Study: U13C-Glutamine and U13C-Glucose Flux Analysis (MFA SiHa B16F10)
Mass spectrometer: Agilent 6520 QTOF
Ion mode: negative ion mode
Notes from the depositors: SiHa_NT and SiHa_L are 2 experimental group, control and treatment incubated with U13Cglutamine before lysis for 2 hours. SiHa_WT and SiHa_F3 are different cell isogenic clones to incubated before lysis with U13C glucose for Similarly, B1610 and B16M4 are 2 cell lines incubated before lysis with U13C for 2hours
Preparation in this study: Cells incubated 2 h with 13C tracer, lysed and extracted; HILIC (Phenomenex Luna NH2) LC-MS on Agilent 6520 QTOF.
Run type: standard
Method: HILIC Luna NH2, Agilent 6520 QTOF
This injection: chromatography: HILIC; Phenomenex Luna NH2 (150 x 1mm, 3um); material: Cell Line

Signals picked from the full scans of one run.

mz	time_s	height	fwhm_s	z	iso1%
173.011	1106	3.4e4	23	1	8
309.510	1106	2.5e4	21	2	20
193.034	1106	4.6e3	9	-	-
134.049	1106	3.0e3	12	-	-
742.069	1107	7.8e4	21	1	26
294.997	1107	2.5e4	30	1	14
620.022	1107	2.3e4	22	1	21
111.013	1107	7.9e3	27	-	-
191.023	1108	2.6e5	26	1	7
764.051	1108	6.9e3	22	1	31
134.052	1108	2.5e3	20	-	-
154.998	1109	8.2e3	14	-	-
129.023	1109	8.1e3	26	1	10
207.075	1110	1.2e4	10	-	-
85.034	1111	2.4e3	28	-	-
193.038	1113	4.3e3	7	-	-
372.974	1123	9.5e3	38	1	21
371.979	1125	2.9e3	37	-	-
370.982	1126	1.0e4	11	-	-
444.918	1127	9.1e3	19	1	22
394.926	1127	2.5e3	9	-	-
443.920	1127	2.4e3	19	-	-
184.989	1128	7.9e4	19	1	4
206.972	1128	4.8e3	23	-	-
522.895	1128	2.9e3	21	-	-
226.946	1129	6.0e4	17	1	9
288.963	1129	1.3e4	20	-	-
287.966	1129	3.2e3	20	-	-
193.055	1129	2.4e3	11	-	-
366.940	1130	1.9e4	18	-	-
340.945	1131	1.6e4	19	1	16
304.923	1131	8.0e3	19	1	16
418.921	1131	6.9e3	22	1	23
365.943	1131	4.4e3	17	-	-
174.959	1133	9.1e3	163	-	-
367.941	1133	2.9e3	20	-	-
496.898	1134	3.0e3	24	1	23
285.052	1141	2.6e3	41	-	-
312.901	1142	3.0e3	35	-	-
451.307	1144	2.4e3	15	-	-
286.916	1145	2.5e3	53	-	-
176.049	1147	4.3e3	59	-	-
148.968	1155	8.0e3	20	-	-
78.963	1155	5.5e3	21	-	-
244.957	1157	2.6e4	19	1	9
322.934	1157	1.8e4	20	1	16
400.910	1157	7.0e3	23	1	21
156.944	1158	1.1e4	24	-	-
234.923	1158	6.4e3	71	1	14
166.979	1159	1.4e4	23	-	-
478.887	1159	2.8e3	28	-	-
426.026	1164	1.4e5	19	1	13
504.002	1164	2.3e4	19	1	20
448.007	1165	4.6e3	23	-	-
174.063	1165	3.0e3	63	-	-
275.110	1165	2.7e3	136	-	-
581.979	1166	4.3e3	17	-	-
196.999	1166	2.4e3	45	-	-
253.025	1169	3.8e3	154	-	-
440.876	1169	2.5e3	44	-	-
285.051	1172	2.9e3	28	-	-
193.059	1173	2.5e3	109	-	-
271.106	1175	2.7e3	12	-	-
265.008	1176	2.4e3	110	-	-
312.991	1177	3.8e3	218	-	-
514.950	1180	2.3e3	439	-	-
352.862	1181	8.4e3	74	-	-
233.929	1181	5.0e3	121	-	-
192.073	1182	2.5e3	204	-	-
177.040	1182	2.5e3	39	-	-
156.951	1183	4.4e3	13	-	-
208.074	1186	2.5e3	93	-	-
413.830	1188	2.4e3	8	-	-
285.051	1189	2.5e3	7	1	31
419.092	1193	7.5e3	30	1	29
453.539	1195	2.7e3	23	-	-
433.543	1196	1.7e4	20	2	35
436.973	1196	5.3e3	451	-	-
850.082	1196	3.0e3	20	1	48
472.531	1197	7.9e3	22	2	48
414.550	1197	7.5e3	23	2	34
490.541	1197	4.6e3	23	2	49
728.155	1197	2.6e3	22	1	39
403.560	1198	1.6e5	23	2	31
511.521	1198	1.0e4	23	2	49
134.051	1198	5.4e3	28	-	-
502.517	1198	4.4e3	20	1	31
529.531	1198	4.1e3	24	-	-
808.120	1199	6.7e4	21	1	30
832.070	1199	4.5e3	19	1	33
541.507	1199	2.7e3	20	2	59
360.969	1199	2.4e3	12	-	-
338.991	1200	2.7e4	21	1	8
830.101	1200	6.2e3	22	1	33
398.956	1200	5.8e3	22	-	-
263.009	1201	2.2e4	438	-	-
458.924	1201	2.6e3	24	-	-
520.526	1202	4.1e3	23	2	58
388.054	1203	6.8e3	20	-	-
550.509	1203	2.9e3	23	1	51
